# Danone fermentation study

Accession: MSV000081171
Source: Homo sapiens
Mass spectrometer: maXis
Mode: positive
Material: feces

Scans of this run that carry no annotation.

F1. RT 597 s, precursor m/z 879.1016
- s > 25 %: 879.1016; 226.9503
- m 5–25 %: 856.0965; 855.5764; 860.2435; 876.6378; 860.5838; 876.1354; 843.5599; 206.1425; 298.9709; 437.1920; 875.6701; 362.9420

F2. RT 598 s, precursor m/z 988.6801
- s > 25 %: 988.6741
- m 5–25 %: 226.9482; 986.1885; 965.6627; 986.6925; 621.4196; 430.9142; 737.4896; 158.9665; 362.9260; 679.4464; 313.1935; 563.3847; 795.5492

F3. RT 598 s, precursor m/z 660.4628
- s > 25 %: 657.7758; 657.4433; 658.1096; 447.2923; 267.1761; 621.4232; 438.7865; 380.2424; 228.8201; 409.2662; 505.3372; 273.1873; 438.2846; 389.2478

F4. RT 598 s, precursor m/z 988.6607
- s > 25 %: 988.6669
- m 5–25 %: 226.9501; 966.1689; 679.4632; 737.5014; 505.3389; 965.6614; 966.6770; 911.6154; 986.6992; 429.2821; 959.6528
- w ≤ 5 %: 87.0430; 986.1741

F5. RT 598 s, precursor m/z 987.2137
- s > 25 %: 987.2160; 965.6590; 226.9544; 621.4276; 966.1613; 87.0442; 795.5449; 737.5163; 563.3750; 505.3315; 679.4505; 966.6508; 389.2458; 970.6584

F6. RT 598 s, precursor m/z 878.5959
- s > 25 %: 878.5963; 226.9523
- m 5–25 %: 844.0524; 874.6143; 362.9314; 200.9463; 158.9668; 855.5852; 875.5962; 783.8788; 331.2472; 876.1212; 815.0849; 874.0880

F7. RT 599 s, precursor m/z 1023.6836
- s > 25 %: 990.1904; 989.6871; 990.6945
- m 5–25 %: 991.1884; 989.1746; 226.9509; 988.6649; 362.9123; 422.8796; 214.9689; 1019.6587
- w ≤ 5 %: 978.5599; 203.0325; 322.9814

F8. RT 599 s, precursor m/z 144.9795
- s > 25 %: 121.9656; 144.9821
- m 5–25 %: 131.9615
- w ≤ 5 %: 123.9630

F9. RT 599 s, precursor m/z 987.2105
- s > 25 %: 987.2170; 226.9507; 965.6693; 853.5764; 966.6614; 621.4141; 966.1561
- m 5–25 %: 795.5483; 737.5021; 563.3876; 362.9260; 969.7047; 985.2409; 679.4657

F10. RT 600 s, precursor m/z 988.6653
- s > 25 %: 988.6643
- m 5–25 %: 853.5880; 966.1599; 965.6540; 621.4163; 966.6534; 986.6845; 795.5398; 226.9522; 563.3720; 680.4713; 737.4948
- w ≤ 5 %: 986.1754; 447.2981

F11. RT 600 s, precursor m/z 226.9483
- s > 25 %: 90.9770; 158.9648
- w ≤ 5 %: 90.9509; 184.2086; 159.9672

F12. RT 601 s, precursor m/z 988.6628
- s > 25 %: 988.6663
- m 5–25 %: 966.1539; 965.6518; 226.9492; 986.1744; 986.6764; 679.4585; 563.3777; 737.5051; 966.6646; 621.4147; 795.5486
- w ≤ 5 %: 505.3409; 87.0445

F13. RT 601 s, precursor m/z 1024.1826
- s > 25 %: 990.1898; 989.6889; 990.6888; 989.1621; 988.6616
- m 5–25 %: 991.1858; 226.9498; 1024.1895; 991.6934; 989.5828; 430.9154
- w ≤ 5 %: 365.1327; 989.0430; 362.9215

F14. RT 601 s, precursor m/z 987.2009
- s > 25 %: 987.2119; 965.6648; 966.1654; 226.9506; 621.4193; 966.6677; 679.4630; 87.0444; 117.0922; 737.5008; 967.1731; 738.5040; 563.3750
- m 5–25 %: 911.6384

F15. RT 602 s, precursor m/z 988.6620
- s > 25 %: 988.6637
- m 5–25 %: 986.1816; 965.6616; 986.6890; 966.1560; 226.9521
- w ≤ 5 %: 966.6655; 679.4528; 737.5078; 795.5510; 853.5763; 621.4218; 390.2592; 389.2543

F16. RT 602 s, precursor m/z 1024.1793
- s > 25 %: 989.6843; 990.1923; 990.6910; 989.1611
- m 5–25 %: 988.6640; 991.1887; 1024.1748; 226.9501; 991.7135; 158.9615; 365.1360; 1019.6550; 990.0894; 1019.7009

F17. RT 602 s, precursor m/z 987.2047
- s > 25 %: 987.2025; 226.9489; 966.1728; 965.6581; 621.4174; 911.6323; 853.5936; 737.5042; 966.6693; 679.4568; 87.0449; 563.3776; 447.2999; 795.5425

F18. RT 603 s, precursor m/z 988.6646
- s > 25 %: 988.6677
- m 5–25 %: 966.1638; 965.6595; 986.1911; 853.5876; 795.5410
- w ≤ 5 %: 986.6725; 679.4600; 226.9504; 621.4171; 563.3814; 505.3354; 389.2467; 506.3473

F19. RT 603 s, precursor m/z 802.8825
- s > 25 %: 802.8825; 783.8766; 226.9548; 784.2103; 783.5372
- m 5–25 %: 430.9172; 800.5455; 362.9229; 784.5403; 498.8946; 800.9062; 158.9611; 667.7919; 783.7651

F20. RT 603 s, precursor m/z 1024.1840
- s > 25 %: 990.1913; 989.6939; 990.6890; 988.6649; 989.1646; 991.1993
- m 5–25 %: 226.9515; 991.6784; 158.9699
- w ≤ 5 %: 992.2054; 216.9237; 437.8659; 391.2079; 498.9037

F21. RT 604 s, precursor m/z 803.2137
- s > 25 %: 226.9516; 803.2194; 783.8759; 783.5413; 784.2167; 784.5449
- m 5–25 %: 362.9235; 430.9110; 498.9100; 784.8746; 801.2468; 158.9646; 800.0328; 800.5580

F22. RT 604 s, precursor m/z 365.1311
- s > 25 %: 365.1363
- m 5–25 %: 90.9771; 226.9516; 158.9637
- w ≤ 5 %: 243.1027; 227.9532; 363.2469; 294.9354; 162.9982; 274.8159; 362.2459; 184.8884; 209.0759; 159.9713

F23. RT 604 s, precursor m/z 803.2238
- s > 25 %: 803.2224; 783.8800; 226.9509; 784.2117; 783.5357
- m 5–25 %: 498.9020; 784.5360; 362.9279; 430.9094; 158.9624; 667.7882; 801.5601; 229.1398; 800.8841

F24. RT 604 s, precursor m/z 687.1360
- s > 25 %: 667.4550; 667.7906; 668.1238; 687.1407; 685.4411
- m 5–25 %: 668.4634; 668.7934; 666.7774; 226.9513
- w ≤ 5 %: 158.9597; 90.9794; 667.1169; 669.1346; 487.3376

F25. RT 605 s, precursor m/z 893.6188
- s > 25 %: 893.6234; 226.9528
- m 5–25 %: 216.9257; 158.9646; 362.9281; 420.7971; 430.9262; 803.2114; 823.5339; 868.5139; 576.9585; 298.1664; 313.9989; 686.1122

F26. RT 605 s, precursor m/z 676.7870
- s > 25 %: 365.1359; 676.7862; 337.0988
- m 5–25 %: 158.9615; 674.1094; 362.9247; 226.9531; 673.7804; 366.1405; 673.4349; 669.3663; 90.9779; 673.9705; 673.1278

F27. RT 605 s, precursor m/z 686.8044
- s > 25 %: 667.4572; 667.7902; 686.8021; 668.1281; 668.4622
- m 5–25 %: 667.1082; 666.7765
- w ≤ 5 %: 668.7919; 447.9008; 226.9524; 683.4421; 684.4730; 667.6522; 362.9199

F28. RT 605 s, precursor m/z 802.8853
- s > 25 %: 802.8844; 226.9509; 783.5439
- m 5–25 %: 783.8800; 158.9632; 784.2087; 498.8981; 362.9267; 430.9171; 784.5478; 784.8842; 90.9774; 800.8700; 800.5266

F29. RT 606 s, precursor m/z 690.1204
- s > 25 %: 667.7927; 667.4584; 687.1394; 668.1263; 686.8049; 687.4736
- m 5–25 %: 668.4618; 686.4607; 687.8072; 668.7902; 686.1198; 688.1378; 669.1270
- w ≤ 5 %: 216.9210

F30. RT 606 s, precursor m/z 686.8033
- s > 25 %: 686.8015; 667.4554; 667.7906; 668.1290
- m 5–25 %: 668.4571; 226.9506; 666.7739
- w ≤ 5 %: 668.7932; 667.1082; 683.4262; 267.1733; 667.6744; 685.1404; 81.0297

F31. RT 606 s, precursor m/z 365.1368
- s > 25 %: 365.1365
- m 5–25 %: 90.9758; 226.9532; 158.9636
- w ≤ 5 %: 363.2400; 160.9522; 159.9698; 243.0940; 363.1607; 105.0374; 182.8991; 284.1307; 227.9564; 229.0768

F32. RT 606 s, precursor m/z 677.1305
- s > 25 %: 677.1257; 365.1369; 337.1056; 226.9515; 366.1379; 675.4564
- m 5–25 %: 675.1438; 338.1226; 247.1576; 158.9682; 101.0983; 336.9431; 467.3210; 268.9642

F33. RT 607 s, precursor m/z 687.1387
- s > 25 %: 687.1380; 667.4565; 667.7915; 685.4401
- m 5–25 %: 668.1227; 668.4607; 226.9521
- w ≤ 5 %: 668.7967; 158.9640; 666.7644; 669.1254; 389.2518; 248.1684; 326.8879

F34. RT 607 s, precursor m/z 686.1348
- s > 25 %: 686.1294; 667.4587; 667.7994; 668.1206
- m 5–25 %: 226.9507; 668.4592; 684.4704; 379.9090; 683.4450; 666.7792; 679.4636; 505.3325
- w ≤ 5 %: 438.7929; 608.9940

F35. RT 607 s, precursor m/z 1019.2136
- s > 25 %: 1019.2116; 989.6816; 1017.7002; 990.1859; 990.6948
- m 5–25 %: 989.1653; 226.9537; 1015.7172; 430.9138; 1016.2157; 988.6640; 702.8781; 216.9201; 991.1915

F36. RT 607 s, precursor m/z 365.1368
- s > 25 %: 365.1364
- m 5–25 %: 226.9498; 90.9765; 158.9629
- w ≤ 5 %: 363.2429; 91.9803; 226.9189; 344.9252; 101.0717; 184.8880; 226.8757; 363.1779; 296.0447; 227.0593

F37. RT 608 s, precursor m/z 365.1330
- s > 25 %: 365.1353
- m 5–25 %: 90.9766; 226.9523; 158.9631
- w ≤ 5 %: 363.2441; 243.0988; 278.7888; 162.9892; 159.9531; 363.2818; 322.1755; 227.9610; 162.0147; 108.9899

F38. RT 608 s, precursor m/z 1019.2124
- s > 25 %: 1019.2094; 1017.6972
- m 5–25 %: 990.1936; 989.6832; 226.9476; 995.1766; 988.6717; 990.6841; 1016.7228; 1015.6849
- w ≤ 5 %: 420.8871; 472.8949; 158.9637; 1017.5780

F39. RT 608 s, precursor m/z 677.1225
- s > 25 %: 677.1259; 365.1364; 337.1080
- m 5–25 %: 226.9499; 467.2989; 270.9767; 200.9523; 640.4096; 247.8291; 366.1369; 227.8065; 338.0983; 132.9890; 674.4827

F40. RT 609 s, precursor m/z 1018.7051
- s > 25 %: 1018.7090
- m 5–25 %: 226.9518; 989.6922; 990.1905; 990.6885; 1016.7262; 1015.7023; 989.1681; 430.9177
- w ≤ 5 %: 988.6610; 991.1791; 233.1682; 1016.2283; 1016.9753

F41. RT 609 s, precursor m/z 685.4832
- s > 25 %: 667.4551; 667.7915; 226.9500; 621.4156; 683.4344; 467.3088; 438.2876
- m 5–25 %: 668.1285; 525.8433; 447.2888; 668.4656; 305.8700; 667.1086; 158.9613

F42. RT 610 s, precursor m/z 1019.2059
- s > 25 %: 1019.2070; 1017.6887
- m 5–25 %: 989.6976; 1016.7261; 226.9498; 990.1859; 990.6869
- w ≤ 5 %: 995.1519; 498.8991; 362.9414; 989.1817; 1017.2222; 1015.6907; 1016.2184

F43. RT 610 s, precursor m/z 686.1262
- s > 25 %: 686.1241
- m 5–25 %: 667.7933; 667.4606; 668.1212; 226.9512; 158.9608; 561.3585; 271.1502; 505.3360; 679.4736
- w ≤ 5 %: 445.2791; 684.4785; 438.2806; 331.2118

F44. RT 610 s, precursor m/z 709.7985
- s > 25 %: 686.8048; 687.1393; 687.4760; 365.1367
- m 5–25 %: 687.8024; 686.1224; 366.1388; 706.4553; 337.1003; 226.9526; 158.9639; 686.4603; 688.1287; 707.4818

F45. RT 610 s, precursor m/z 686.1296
- s > 25 %: 686.1271
- m 5–25 %: 667.7881; 667.4549; 684.4645; 81.0326; 305.8692
- w ≤ 5 %: 380.2490; 215.1451; 197.1150; 302.7136; 447.2846; 683.4421; 619.4077; 248.1662

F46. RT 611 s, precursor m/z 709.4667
- s > 25 %: 686.8022; 687.1396; 687.4739; 365.1329; 687.7974
- m 5–25 %: 686.1289; 688.1360; 686.4588; 707.4939; 706.1572; 226.9515; 706.4762; 705.8001; 90.9773

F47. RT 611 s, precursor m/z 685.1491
- s > 25 %: 667.4489; 679.4658; 226.9501; 667.7908; 685.1569; 286.8571; 117.0908; 331.2083; 175.1323; 503.3261; 305.8750
- m 5–25 %: 505.3382; 325.2211; 364.2438

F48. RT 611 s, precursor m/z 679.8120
- s > 25 %: 677.1221; 365.1359; 677.4568; 676.7903; 677.4073; 337.1057
- m 5–25 %: 677.7935; 366.1388; 338.1087; 117.0903; 467.3107; 662.1179; 226.9504; 247.8302

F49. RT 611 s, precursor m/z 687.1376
- s > 25 %: 687.1381
- m 5–25 %: 685.4332
- w ≤ 5 %: 667.4560; 685.1494; 684.8159; 667.7983; 679.4752; 389.2522; 684.4667; 244.1674; 668.1236; 668.4634; 505.3377; 235.1601

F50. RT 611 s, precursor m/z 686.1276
- s > 25 %: 686.1249
- m 5–25 %: 525.3547; 679.4725; 667.4611; 668.1312; 99.0787; 286.8591; 438.2891; 267.1830; 438.7916; 325.2158
- w ≤ 5 %: 680.4636; 117.0897; 505.3359

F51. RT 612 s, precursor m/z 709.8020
- s > 25 %: 686.8013; 687.1367; 687.4689
- m 5–25 %: 687.8065; 686.4563; 365.1349; 688.1334; 686.1151; 707.4990; 366.1309; 707.4501; 226.9509; 706.1360
- w ≤ 5 %: 472.9068

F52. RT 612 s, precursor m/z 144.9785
- s > 25 %: 121.9656
- m 5–25 %: 144.9812; 131.9610
- w ≤ 5 %: 123.9650

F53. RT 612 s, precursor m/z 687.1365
- s > 25 %: 687.1388
- w ≤ 5 %: 685.4366; 467.3080; 667.4582; 685.1513; 226.9520; 447.2859; 679.4633; 81.0309; 267.1733; 87.0429; 380.2418; 684.4746; 505.3277

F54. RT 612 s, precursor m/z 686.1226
- s > 25 %: 686.1233
- m 5–25 %: 679.4747; 447.2970; 226.9512; 680.4655; 668.1317; 684.4693; 621.4199; 496.3385; 467.3052; 505.3355; 389.2495
- w ≤ 5 %: 682.4581; 87.0434

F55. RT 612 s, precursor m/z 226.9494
- s > 25 %: 90.9762; 158.9649
- w ≤ 5 %: 226.9514

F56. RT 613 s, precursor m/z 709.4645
- s > 25 %: 687.1399; 686.8035; 687.4750; 687.8086
- m 5–25 %: 686.1262; 686.4509; 688.1395; 365.1356; 706.1367; 706.8388; 688.4789; 162.9974
- w ≤ 5 %: 366.1364; 226.9548

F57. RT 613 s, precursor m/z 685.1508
- s > 25 %: 679.4724; 681.4698; 621.4294; 525.8669; 197.1123; 87.0447; 563.3746; 389.2525; 467.3106; 438.7887; 447.2944; 380.2603; 331.2074; 117.0943

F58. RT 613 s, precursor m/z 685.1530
- s > 25 %: 117.0887; 389.2534; 679.4615; 447.2947; 467.3041; 563.3784; 244.1655; 344.9031; 186.1216; 306.2026; 621.4225; 81.0314; 267.1841; 351.2229

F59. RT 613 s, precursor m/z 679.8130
- s > 25 %: 365.1351; 677.1242; 677.4061; 676.7920; 337.1052; 247.8296; 117.0917; 267.1780
- m 5–25 %: 226.9517; 467.3039; 409.2725; 366.1408; 380.2453; 389.2503

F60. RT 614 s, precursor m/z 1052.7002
- s > 25 %: 1018.7067; 1019.2072; 1017.6941; 1019.7110; 1018.1944
- m 5–25 %: 226.9495; 1020.2148; 1020.6998; 1052.7095; 430.9144; 1019.6385; 954.2775; 394.3315
- w ≤ 5 %: 1048.2463

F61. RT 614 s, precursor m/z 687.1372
- s > 25 %: 687.1375
- m 5–25 %: 685.4364
- w ≤ 5 %: 99.0796; 679.4623; 117.0901; 685.1486; 467.3107; 438.2899; 325.2198; 267.1773; 447.2887; 563.3777; 409.2650; 621.4208

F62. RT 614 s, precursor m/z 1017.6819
- s > 25 %: 1017.6860
- m 5–25 %: 994.6783; 226.9541; 1015.2043; 995.6830
- w ≤ 5 %: 1015.7153; 995.1550; 430.9124; 996.1775; 795.5455; 447.2957; 233.1777; 911.6144; 680.4775

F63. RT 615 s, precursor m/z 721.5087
- s > 25 %: 685.4361
- m 5–25 %: 721.5121; 686.4391
- w ≤ 5 %: 663.4658; 226.9512; 551.3266; 703.4449; 383.1374

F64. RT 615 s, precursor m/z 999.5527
- s > 25 %: 337.1048
- m 5–25 %: 685.4388; 338.1084; 686.4415
- w ≤ 5 %: 339.1147; 226.9523; 999.5634

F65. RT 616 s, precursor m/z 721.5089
- s > 25 %: 685.4380
- m 5–25 %: 721.5059; 686.4377; 226.9515
- w ≤ 5 %: 663.4531; 664.4551; 495.2660; 551.3297; 439.2046

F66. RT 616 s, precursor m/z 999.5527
- s > 25 %: 337.1046
- m 5–25 %: 685.4366; 338.1078; 686.4435
- w ≤ 5 %: 339.1111; 687.4399; 226.9512

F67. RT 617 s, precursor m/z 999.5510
- s > 25 %: 337.1041
- m 5–25 %: 338.1076; 685.4384; 686.4409
- w ≤ 5 %: 226.9521; 339.1136; 337.0428; 687.4506

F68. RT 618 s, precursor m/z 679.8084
- s > 25 %: 365.1363; 247.8278; 677.4143; 117.0899; 663.4578; 438.2885; 337.1057; 267.1788; 447.2944; 467.3116; 495.2691; 551.3289; 554.3707; 157.1055

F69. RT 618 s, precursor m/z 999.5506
- s > 25 %: 337.1042
- m 5–25 %: 685.4356; 338.1081; 686.4390
- w ≤ 5 %: 226.9505; 339.1182; 687.4415

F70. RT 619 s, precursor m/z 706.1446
- s > 25 %: 686.8022; 687.1386; 687.4716; 226.9516; 687.8051
- m 5–25 %: 706.1457; 430.9143; 158.9639; 365.1326; 362.9274; 688.1418; 686.4522
- w ≤ 5 %: 498.9019; 566.8906

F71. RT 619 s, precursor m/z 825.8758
- s > 25 %: 803.2227; 803.5557; 802.8854; 803.8986; 823.5451; 226.9507
- m 5–25 %: 158.9632; 822.2201; 822.5579; 164.1400; 166.1003; 802.2004; 692.8520; 686.4516

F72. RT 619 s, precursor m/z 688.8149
- s > 25 %: 687.1382; 686.8044
- m 5–25 %: 685.4361; 686.4422
- w ≤ 5 %: 686.1219

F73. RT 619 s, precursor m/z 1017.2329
- s > 25 %: 226.9511; 563.3813; 1015.2022; 994.6738; 1017.2244; 995.1866; 430.9152; 621.4289; 362.9191; 853.5878; 115.0794; 737.5045
- m 5–25 %: 447.2878; 795.5287

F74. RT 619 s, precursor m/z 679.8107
- s > 25 %: 365.1372; 677.4077; 438.2893; 409.2664; 247.8287; 467.3095; 226.9510; 267.1766; 337.1041; 81.0311; 389.2541; 117.0922; 366.1387; 273.1871

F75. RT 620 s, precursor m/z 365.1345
- s > 25 %: 365.1352
- m 5–25 %: 90.9758; 226.9521; 158.9629
- w ≤ 5 %: 363.2466; 243.0975; 227.9515; 177.9811; 236.9426; 158.8728; 163.0719; 127.0854; 363.1540; 160.9700

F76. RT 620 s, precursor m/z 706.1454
- s > 25 %: 686.8041; 687.1394; 687.4734; 226.9510; 706.1432; 687.8073
- m 5–25 %: 430.9144; 158.9624; 365.1388; 362.9255
- w ≤ 5 %: 704.4764; 686.4408; 366.1433; 687.3745

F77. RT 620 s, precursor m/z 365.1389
- s > 25 %: 365.1355
- m 5–25 %: 90.9764; 158.9632; 226.9498
- w ≤ 5 %: 363.2442; 158.8576; 101.0679; 91.9666; 159.9679; 184.8836; 363.2816; 243.1006; 293.9961; 299.0116

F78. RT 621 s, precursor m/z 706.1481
- s > 25 %: 686.8032; 687.1393; 687.4716; 706.1479; 226.9508
- m 5–25 %: 687.8044; 430.9141; 365.1352; 362.9239; 688.1411; 158.9632; 704.4525
- w ≤ 5 %: 703.4899; 431.9117

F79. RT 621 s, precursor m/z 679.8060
- s > 25 %: 365.1366; 677.4069; 337.1016; 389.2507; 447.2898; 409.2667; 247.8299; 496.3313; 505.3349; 409.7730; 380.2441; 438.2938; 467.3110; 467.8129

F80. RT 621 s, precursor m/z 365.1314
- s > 25 %: 365.1349
- m 5–25 %: 158.9630; 226.9512; 90.9762
- w ≤ 5 %: 243.0891; 228.9577; 227.9507; 163.0282; 334.0032; 363.2407; 163.0094; 362.2513; 363.1450; 187.0410

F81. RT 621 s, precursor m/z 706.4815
- s > 25 %: 687.1376; 686.8049; 687.4736; 706.4811
- m 5–25 %: 226.9512; 687.8038; 430.9144; 688.1355; 365.1346; 362.9278
- w ≤ 5 %: 498.9006; 158.9616; 366.1413; 687.2367

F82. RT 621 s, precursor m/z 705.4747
- s > 25 %: 687.1373; 686.8037; 705.4753; 226.9523; 687.4752; 430.9190
- m 5–25 %: 687.8043; 362.9270; 158.9620; 365.1376; 498.8994
- w ≤ 5 %: 294.9379; 87.0432; 688.1371

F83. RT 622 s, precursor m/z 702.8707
- s > 25 %: 226.9499; 430.9145; 362.9268
- m 5–25 %: 158.9635; 699.4626; 700.4718; 498.9019; 699.9878; 90.9758; 670.4639; 215.1430; 365.1412; 431.9189; 409.7712

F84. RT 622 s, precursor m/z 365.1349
- s > 25 %: 365.1361
- m 5–25 %: 90.9772; 226.9511; 158.9624
- w ≤ 5 %: 363.2443; 243.1006; 101.0709; 159.9664; 311.0844; 232.9135; 298.9665; 363.1637; 263.1419; 228.9604

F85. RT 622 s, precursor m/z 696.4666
- s > 25 %: 696.4709; 226.9500
- m 5–25 %: 362.9238; 420.8932; 693.4567; 694.8442; 380.7565; 538.8967; 389.2517; 191.9304; 611.4214; 268.9529; 216.9258; 565.8922

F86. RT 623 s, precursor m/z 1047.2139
- s > 25 %: 1047.2113; 226.9525
- m 5–25 %: 1018.7016; 1019.7026; 362.9245; 1019.2062; 430.9115; 158.9632; 1024.7019; 498.9056; 774.9040; 1023.7052
- w ≤ 5 %: 337.1097; 383.2708

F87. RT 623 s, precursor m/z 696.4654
- s > 25 %: 696.4706; 226.9525; 158.9615
- m 5–25 %: 680.4673; 680.7322; 311.2965; 422.8772; 694.4666; 420.8906; 662.4469; 488.8767; 362.9189; 554.8785; 673.1557

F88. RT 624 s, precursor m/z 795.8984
- s > 25 %: 793.4943; 226.9519; 525.3466; 612.4182; 447.2948; 158.9625; 583.4007; 467.3130; 363.9187; 793.4249
- m 5–25 %: 496.3333; 747.4902; 505.3367; 792.5265

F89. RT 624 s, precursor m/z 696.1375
- s > 25 %: 696.1365; 226.9503
- m 5–25 %: 158.9625; 420.8858; 566.7749; 117.0908; 216.9201; 693.4554; 694.4087; 362.9225; 306.2171; 337.1145; 447.2998; 669.4558

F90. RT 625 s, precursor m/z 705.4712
- s > 25 %: 705.4713; 226.9528; 687.1392; 430.9097; 686.8020
- m 5–25 %: 687.4734; 365.1368; 158.9639; 362.9236; 687.8137; 498.8962; 703.8432; 431.9237
- w ≤ 5 %: 294.9438

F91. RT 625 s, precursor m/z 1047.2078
- s > 25 %: 1047.2051; 226.9501
- m 5–25 %: 1018.7125; 430.9170; 1044.7311; 1044.2461; 1045.2568; 1023.7100; 1019.7152; 362.9256
- w ≤ 5 %: 1019.1928; 1024.2025; 906.8198; 1024.1508
